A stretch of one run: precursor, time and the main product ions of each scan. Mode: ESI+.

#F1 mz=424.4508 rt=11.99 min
+++ (>25%): 172.1673,421.2393,424.4532
++ (5-25%): 95.0849,131.0356,133.1033,151.1535,173.1663,181.0424,187.1888,194.1194,200.1989,210.2234,221.1203,233.1172,279.1509,293.0934,307.1640,358.1967,359.2749,361.2280,365.1644

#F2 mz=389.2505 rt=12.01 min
+++ (>25%): 387.2329,389.2470
++ (5-25%): 95.0844,122.1000,125.1138,205.1125,206.1228,231.8477,249.1042,251.1250,253.0939,255.1530,271.1263,274.1662,301.2370,304.1284,333.1700,337.2101,347.1542,363.1808,368.7818,369.1565

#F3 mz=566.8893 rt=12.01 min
+++ (>25%): 158.9610,226.9480,564.3775
++ (5-25%): 111.0848,119.0861,122.1000,203.1787,223.0531,228.9494,256.9109,257.1535,275.0832,275.1417,284.2902,319.1833,362.9344,421.3191,436.4539,531.4850,563.3698,565.3427,565.3550

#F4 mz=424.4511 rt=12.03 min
+++ (>25%): 172.1677,424.4479
++ (5-25%): 78.9337,113.9454,123.0343,144.9799,154.1554,163.1493,172.0118,179.1026,184.1695,186.1829,200.2015,232.9704,253.1465,291.0818,296.1257,335.2125,355.1318,363.2041,364.1830,406.4193

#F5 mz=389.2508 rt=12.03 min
+++ (>25%): 389.2479
++ (5-25%): 123.1182,149.0169,178.9801,188.9759,193.0027,193.0762,219.1258,263.1243,278.1485,287.1386,291.1531,303.2312,305.2194,323.1605,329.2442,332.1765,347.1580,375.9215,387.1660,387.2362,387.2726

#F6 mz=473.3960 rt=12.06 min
+++ (>25%): 471.3377,471.3781,473.3952
++ (5-25%): 116.0512,128.1360,145.0217,161.0625,168.0707,174.9965,193.0851,226.9599,231.1772,245.9966,263.1586,267.1254,359.2270,387.3181,389.2701,395.2571,415.2693,457.3249,471.2747

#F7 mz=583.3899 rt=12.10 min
+++ (>25%): 107.0886,123.0378,136.1152,226.9517,243.9339,255.1589,380.1241,420.8865,447.8925,464.9384,520.6033,521.5875,557.7036,580.3431,581.2586,581.3244,581.3514,581.4119,581.5487,581.6511,581.6927,583.3896

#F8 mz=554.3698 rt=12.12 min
+++ (>25%): 117.0928,123.0374,134.0974,158.9626,170.0841,179.1038,216.9210,226.9514,284.9834,313.1856,323.2199,389.3122,443.2778,454.4945,492.5505,493.5557,534.5552,551.3509,551.5959,552.3537,552.3933,552.5901

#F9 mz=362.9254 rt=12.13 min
+++ (>25%): 158.9618,361.2218,361.2712
++ (5-25%): 122.0369,153.0929,155.1041,159.9702,191.1060,193.0800,223.0944,224.0602,226.9473,236.1265,248.1453,296.9910,303.1484,303.2040,305.1271,305.1719,319.2292,330.2347,361.1709

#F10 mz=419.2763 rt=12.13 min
+++ (>25%): 235.1274,417.2535,417.2937,419.2732
++ (5-25%): 172.1092,202.1457,203.1089,232.1006,234.0422,237.1092,271.1606,277.1854,279.1932,293.1328,304.1231,315.1725,333.2163,353.1036,360.1926,401.1869,403.3097,417.3690

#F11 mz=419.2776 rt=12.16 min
+++ (>25%): 417.2443,417.2890,417.3313,419.2714
++ (5-25%): 123.0374,125.1036,132.9889,149.0957,216.9236,226.2258,235.1340,249.1046,255.1168,261.0962,265.1349,285.1583,291.1892,293.1335,301.1598,306.1785,347.1419,361.2693

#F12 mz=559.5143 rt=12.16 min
+++ (>25%): 557.4664,559.5139
++ (5-25%): 218.9156,219.0246,277.1721,279.2803,313.0989,318.1411,321.2408,353.1904,417.2834,431.2462,447.0869,499.3743,501.3443,503.3272,509.3105,515.3311,543.4720,556.3500,556.8514,557.4162

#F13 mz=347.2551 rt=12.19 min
+++ (>25%): 149.1373,164.1233,165.0527,193.0735,198.1144,203.1011,206.1361,207.0715,227.1431,233.0666,233.1000,237.1100,249.1284,252.0428,289.1377,289.1993,291.1556,319.1933,329.1372,345.1757,345.1985,345.2397

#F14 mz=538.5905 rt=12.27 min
+++ (>25%): 536.5704,538.5883
++ (5-25%): 134.9999,139.0716,158.9627,169.0513,187.1428,226.9557,252.1257,275.1193,282.3052,286.3063,298.9647,305.2017,469.3538,478.5279,495.2518,499.2857,520.5693,535.3617,536.4037,536.6076

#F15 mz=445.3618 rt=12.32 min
+++ (>25%): 121.0588,149.1277,203.0928,207.1061,221.0475,221.1274,277.1739,315.1810,317.6841,331.1482,335.1953,345.8461,349.2114,359.2579,366.0729,375.2539,377.2422,385.2906,389.2170,402.3447,443.2816,443.3402

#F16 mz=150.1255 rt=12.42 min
+++ (>25%): 91.0474,106.0623,107.0737,118.0465,119.0600,120.0530,120.0800,132.0790,133.0735,134.0933,135.1035,136.1090
++ (5-25%): 93.0658,134.1456

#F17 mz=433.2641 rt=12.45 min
+++ (>25%): 90.9765,158.9621,174.9962,226.9477,430.4290,431.2601,431.3469
++ (5-25%): 160.1139,162.0590,163.0690,191.1047,205.1537,207.0624,220.1037,233.0964,261.1409,303.2112,307.1471,321.1655,345.1567,372.2744,374.2239

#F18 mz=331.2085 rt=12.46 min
+++ (>25%): 331.2085
++ (5-25%): 109.0602,123.0816,125.0925,129.9901,139.0775,179.0587,215.0662,261.0673,261.1477,263.1134,265.1318,272.2077,273.0819,274.1190,275.1414,276.1295,288.1744,315.1804,325.2881,329.1332,329.1922

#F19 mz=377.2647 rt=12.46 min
+++ (>25%): 136.1195,158.9653,161.1332,165.0807,193.1258,208.1295,223.0995,235.1249,237.1062,245.0766,249.1125,253.1275,257.1108,259.1606,263.1618,275.1646,277.0960,279.1587,280.1159,291.1961,375.1981,375.2316

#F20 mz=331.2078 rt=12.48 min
+++ (>25%): 331.2061
++ (5-25%): 110.9090,125.0207,150.1030,157.0831,180.0100,187.1451,197.9033,198.1106,199.0867,231.0854,233.0867,261.0727,261.1434,273.1393,277.1346,280.2480,307.3347,315.1296,315.2533,329.1904
+ (<5%): 211.0909

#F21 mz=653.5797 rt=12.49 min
+++ (>25%): 226.9506,651.4218,653.5782
++ (5-25%): 134.9996,148.0859,207.1364,244.1790,244.9478,269.1711,282.3159,294.1811,357.2328,363.3302,379.2721,387.2118,401.3089,420.2958,429.4155,592.4686,650.9404,651.2354,651.5568

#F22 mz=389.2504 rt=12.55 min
+++ (>25%): 389.2490
++ (5-25%): 88.0623,136.1147,137.1290,183.8306,263.1487,277.1409,277.1853,303.1906,329.2506,333.2658,341.1866,343.2516,351.1645,363.1417,380.3129,387.1708,387.2318
+ (<5%): 123.0462,133.0255,153.0907,342.7613

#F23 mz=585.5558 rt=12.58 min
+++ (>25%): 226.9480,242.9161,583.3873,583.5421,585.5563
++ (5-25%): 108.9481,137.0570,158.9628,174.9414,239.1741,279.1543,319.2680,323.2492,323.8972,358.1908,401.2273,451.2495,519.2455,582.3802,583.3476,583.4597,583.8926

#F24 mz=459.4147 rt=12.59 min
+++ (>25%): 169.0477,192.1868,193.0838,211.0891,241.8425,247.9236,254.1548,261.1891,277.1787,293.1361,343.1453,373.2697,389.2545,391.3302,399.4035,401.2374,403.3231,443.3430,457.2627,457.2970,457.3459,459.4120

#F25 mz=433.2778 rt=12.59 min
+++ (>25%): 158.9619,226.9556,431.2679,431.3149,431.3465,433.2841
++ (5-25%): 123.0452,137.0477,153.0516,159.1110,167.0661,193.0861,204.0781,218.0863,279.1277,291.2474,321.2448,331.1733,341.1683,349.2334,376.2876,377.2192

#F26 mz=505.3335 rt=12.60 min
+++ (>25%): 505.3324
++ (5-25%): 165.0909,228.2270,237.1066,254.2830,263.1230,282.3137,360.1971,391.3178,393.3363,415.4030,417.3728,419.2902,445.3263,469.2859,492.5434,492.5713,502.3912,502.4599,503.3071,503.3778,503.4133

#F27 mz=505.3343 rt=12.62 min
+++ (>25%): 503.4072,505.3338
++ (5-25%): 97.0963,158.9564,193.0800,221.0463,226.9532,247.1669,254.2976,256.2616,258.2666,259.0988,268.3087,273.1008,284.1735,303.1795,379.1213,443.3575,445.2467,486.4025,502.3831,503.3218

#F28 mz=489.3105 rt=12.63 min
+++ (>25%): 153.0485,158.9610,180.0699,181.0877,205.1534,216.9200,265.1082,266.7636,273.1172,279.1325,287.0899,305.1754,319.2346,387.2128,401.2925,419.2278,429.2781,431.3524,486.3494,487.2928,487.3253,487.4057

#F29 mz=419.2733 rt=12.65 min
+++ (>25%): 417.2619,419.2707
++ (5-25%): 123.0799,171.0638,191.1088,197.1763,234.1153,235.0847,263.2000,265.1765,293.1308,300.2205,307.1514,359.1927,359.2752,361.2034,371.2331,375.3152,417.2005,417.3383,417.3493,417.3645

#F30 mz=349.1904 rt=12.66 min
+++ (>25%): 123.1184,125.0210,196.0963,264.1534,271.2294,289.1437,290.1401,292.1982,301.7882,347.1375,347.2015
++ (5-25%): 111.0812,193.0839,197.0757,213.0070,214.1006,221.1189,260.1606,283.1480,292.1301,293.1357,294.1475

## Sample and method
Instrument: maXis
Sample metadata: setting: coral reef ARMS plate; material: scrape of organisms from ARMS plate
Data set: Indonesian Coral Reef ARMS
Keywords: SILAC, Yeast
